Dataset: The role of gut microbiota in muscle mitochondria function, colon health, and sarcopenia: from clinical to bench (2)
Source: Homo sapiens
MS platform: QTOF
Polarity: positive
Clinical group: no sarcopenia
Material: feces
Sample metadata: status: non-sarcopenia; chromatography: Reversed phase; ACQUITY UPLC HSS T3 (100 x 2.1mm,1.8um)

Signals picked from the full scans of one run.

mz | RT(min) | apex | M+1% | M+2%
71.050 | 3.59 | 2.9e2 | - | -
133.102 | 3.59 | 2.7e2 | - | -
87.044 | 3.60 | 7.5e2 | - | -
319.129 | 3.60 | 5.2e2 | - | -
383.204 | 3.60 | 3.8e2 | - | -
282.170 | 3.60 | 3.6e2 | - | -
283.115 | 3.61 | 5.0e2 | - | -
141.091 | 3.61 | 3.9e2 | - | -
211.095 | 3.61 | 3.6e2 | - | -
453.343 | 3.62 | 6.0e2 | - | -
195.102 | 3.62 | 3.7e2 | - | -
338.967 | 3.62 | 2.9e2 | - | -
281.136 | 3.63 | 8.9e2 | - | -
139.075 | 3.63 | 3.4e2 | - | -
292.112 | 3.63 | 9.7e2 | - | -
241.104 | 3.63 | 6.5e2 | - | -
93.070 | 3.63 | 4.7e2 | - | -
357.181 | 3.63 | 4.7e2 | - | -
279.120 | 3.64 | 7.2e2 | - | -
284.163 | 3.64 | 4.4e2 | - | -
151.075 | 3.65 | 3.9e2 | - | -
100.076 | 3.65 | 3.2e2 | - | -
369.164 | 3.66 | 4.7e2 | - | -
323.193 | 3.66 | 3.9e2 | - | -
188.127 | 3.67 | 7.9e2 | - | -
156.102 | 3.67 | 4.6e2 | - | -
337.165 | 3.67 | 3.3e2 | - | -
182.082 | 3.67 | 8.2e2 | - | -
157.974 | 3.67 | 4.6e2 | - | -
332.149 | 3.67 | 4.6e2 | - | -
169.122 | 3.67 | 3.1e2 | - | -
330.134 | 3.67 | 3.0e2 | - | -
653.333 | 3.68 | 9.0e2 | - | -
314.138 | 3.68 | 3.5e2 | - | -
151.112 | 3.69 | 4.5e2 | - | -
229.191 | 3.69 | 4.0e2 | - | -
265.107 | 3.71 | 8.4e2 | - | -
343.173 | 3.71 | 4.2e2 | - | -
253.106 | 3.71 | 3.8e2 | - | -
97.065 | 3.71 | 3.3e2 | - | -
191.107 | 3.71 | 3.2e2 | - | -
337.174 | 3.72 | 8.5e2 | - | -
262.981 | 3.72 | 3.7e2 | - | -
207.100 | 3.73 | 8.0e2 | - | -
174.112 | 3.73 | 3.7e2 | - | -
299.110 | 3.74 | 4.0e2 | - | -
293.172 | 3.74 | 3.9e2 | - | -
107.049 | 3.74 | 2.7e2 | - | -
265.142 | 3.75 | 5.2e2 | - | -
355.171 | 3.75 | 3.2e2 | - | -
95.049 | 3.76 | 6.2e2 | - | -
501.232 | 3.76 | 4.9e2 | - | -
285.129 | 3.76 | 3.6e2 | - | -
67.054 | 3.76 | 3.1e2 | - | -
213.112 | 3.76 | 3.0e2 | - | -
69.995 | 3.77 | 3.9e2 | - | -
121.102 | 3.77 | 3.0e2 | - | -
274.156 | 3.77 | 2.9e2 | - | -
350.175 | 3.77 | 5.9e2 | - | -
362.182 | 3.77 | 3.3e2 | - | -
697.360 | 3.78 | 7.4e2 | - | -
351.190 | 3.78 | 4.9e2 | - | -
297.130 | 3.78 | 3.8e2 | - | -
309.131 | 3.78 | 3.5e2 | - | -
323.187 | 3.79 | 3.5e2 | - | -
111.080 | 3.79 | 3.3e2 | - | -
100.076 | 3.80 | 3.6e2 | - | -
288.180 | 3.80 | 2.6e2 | - | -
441.212 | 3.81 | 6.9e2 | - | -
225.148 | 3.81 | 6.2e2 | - | -
249.110 | 3.81 | 5.2e2 | - | -
263.126 | 3.81 | 5.1e2 | - | -
159.992 | 3.81 | 3.1e2 | - | -
149.096 | 3.81 | 2.5e2 | - | -
141.040 | 3.82 | 3.8e2 | - | -
227.156 | 3.82 | 3.2e2 | - | -
71.050 | 3.82 | 3.2e2 | - | -
657.364 | 3.82 | 7.5e2 | - | -
85.065 | 3.82 | 4.5e2 | - | -
265.190 | 3.82 | 3.7e2 | - | -
267.158 | 3.82 | 3.6e2 | - | -
141.091 | 3.82 | 3.6e2 | - | -
194.116 | 3.83 | 3.9e2 | - | -
338.967 | 3.83 | 3.7e2 | - | -
98.962 | 3.83 | 3.2e2 | - | -
365.193 | 3.83 | 2.5e2 | - | -
105.070 | 3.83 | 2.3e2 | - | -
122.071 | 3.84 | 3.4e2 | - | -
172.134 | 3.85 | 5.5e2 | - | -
339.179 | 3.86 | 4.6e2 | - | -
741.385 | 3.87 | 7.1e2 | - | -
95.086 | 3.87 | 6.6e2 | - | -
385.219 | 3.87 | 5.6e2 | - | -
350.232 | 3.87 | 5.4e2 | - | -
137.097 | 3.87 | 4.4e2 | - | -
199.094 | 3.87 | 3.0e2 | - | -
439.197 | 3.88 | 6.3e2 | - | -
113.060 | 3.88 | 6.2e2 | - | -
67.054 | 3.88 | 3.0e2 | - | -
243.121 | 3.88 | 3.0e2 | - | -
372.227 | 3.89 | 3.6e2 | - | -
295.187 | 3.89 | 3.1e2 | - | -
109.101 | 3.90 | 5.5e2 | - | -
273.063 | 3.90 | 5.3e2 | - | -
307.165 | 3.91 | 1.1e3 | - | -
223.132 | 3.91 | 9.7e2 | - | -
309.180 | 3.91 | 9.2e2 | - | -
701.390 | 3.91 | 7.7e2 | - | -
329.147 | 3.91 | 6.6e2 | - | -
123.081 | 3.91 | 4.8e2 | - | -
139.075 | 3.91 | 3.5e2 | - | -
381.188 | 3.91 | 2.9e2 | - | -
155.107 | 3.92 | 5.9e2 | - | -
107.086 | 3.92 | 5.1e2 | - | -
130.159 | 3.92 | 3.3e2 | - | -
341.193 | 3.92 | 3.2e2 | - | -
197.117 | 3.92 | 8.4e2 | - | -
281.175 | 3.92 | 7.0e2 | - | -
297.131 | 3.92 | 5.3e2 | - | -
127.075 | 3.92 | 4.8e2 | - | -
81.033 | 3.92 | 4.2e2 | - | -
121.101 | 3.92 | 3.3e2 | - | -
221.116 | 3.93 | 9.8e2 | - | -
237.110 | 3.93 | 8.5e2 | - | -
81.070 | 3.93 | 7.7e2 | - | -
125.096 | 3.93 | 6.6e2 | - | -
339.185 | 3.93 | 5.7e2 | - | -
91.055 | 3.93 | 4.8e2 | - | -
141.091 | 3.93 | 3.5e2 | - | -
274.163 | 3.93 | 2.9e2 | - | -
325.174 | 3.94 | 8.8e2 | - | -
265.038 | 3.94 | 5.9e2 | - | -
211.034 | 3.94 | 5.7e2 | - | -
223.094 | 3.94 | 5.1e2 | - | -
113.097 | 3.94 | 4.8e2 | - | -
311.146 | 3.94 | 4.8e2 | - | -
246.044 | 3.94 | 4.1e2 | - | -
163.112 | 3.94 | 3.8e2 | - | -
257.174 | 3.94 | 3.5e2 | - | -
230.071 | 3.94 | 3.5e2 | - | -
299.146 | 3.94 | 3.1e2 | - | -
323.147 | 3.94 | 2.9e2 | - | -
107.049 | 3.94 | 2.9e2 | - | -
353.155 | 3.94 | 2.6e2 | - | -
780.456 | 3.95 | 9.0e2 | - | -
99.044 | 3.95 | 7.3e2 | - | -
401.724 | 3.95 | 6.5e2 | - | -
179.107 | 3.95 | 6.4e2 | - | -
785.411 | 3.95 | 4.0e2 | - | -
253.105 | 3.95 | 3.9e2 | - | -
335.147 | 3.95 | 3.1e2 | - | -
83.050 | 3.95 | 2.6e2 | - | -
297.168 | 3.96 | 7.4e2 | - | -
323.184 | 3.96 | 4.8e2 | - | -
271.154 | 3.96 | 3.2e2 | - | -
380.243 | 3.97 | 5.7e2 | - | -
183.138 | 3.97 | 5.5e2 | - | -
339.178 | 3.97 | 5.5e2 | - | -
94.041 | 3.97 | 4.4e2 | - | -
111.044 | 3.97 | 3.6e2 | - | -
253.143 | 3.97 | 8.1e2 | - | -
581.185 | 3.97 | 5.0e2 | - | -
299.184 | 3.97 | 2.9e2 | - | -
159.992 | 3.98 | 3.5e2 | - | -
97.065 | 3.98 | 3.2e2 | - | -
177.947 | 3.98 | 2.9e2 | - | -
745.416 | 3.99 | 4.8e2 | - | -
325.081 | 4.00 | 8.2e2 | - | -
337.166 | 4.00 | 5.8e2 | - | -
192.102 | 4.00 | 5.7e2 | - | -
164.071 | 4.00 | 3.9e2 | - | -
309.170 | 4.00 | 3.0e2 | - | -
329.147 | 4.01 | 1.1e3 | - | -
202.050 | 4.01 | 9.8e2 | - | -
319.162 | 4.01 | 4.9e2 | - | -
278.036 | 4.01 | 3.6e2 | - | -
270.170 | 4.02 | 7.1e2 | - | -
237.060 | 4.02 | 4.2e2 | - | -
130.159 | 4.02 | 3.4e2 | - | -
69.994 | 4.02 | 3.0e2 | - | -
824.482 | 4.02 | 7.6e2 | - | -
310.163 | 4.02 | 7.3e2 | - | -
421.259 | 4.02 | 5.5e2 | - | -
205.122 | 4.02 | 4.1e2 | - | -
540.329 | 4.02 | 3.3e2 | - | -
258.171 | 4.02 | 3.0e2 | - | -
295.188 | 4.02 | 2.5e2 | - | -
273.167 | 4.03 | 9.4e2 | - | -
288.180 | 4.03 | 4.9e2 | - | -
423.737 | 4.03 | 4.5e2 | - | -
320.165 | 4.03 | 4.3e2 | - | -
267.157 | 4.05 | 4.7e2 | - | -
245.174 | 4.05 | 4.4e2 | - | -
383.202 | 4.06 | 3.1e2 | - | -
784.487 | 4.07 | 7.1e2 | - | -
401.262 | 4.07 | 5.0e2 | - | -
285.054 | 4.07 | 4.3e2 | - | -
343.172 | 4.07 | 3.5e2 | - | -
118.066 | 4.07 | 3.4e2 | - | -
176.070 | 4.07 | 6.4e2 | - | -
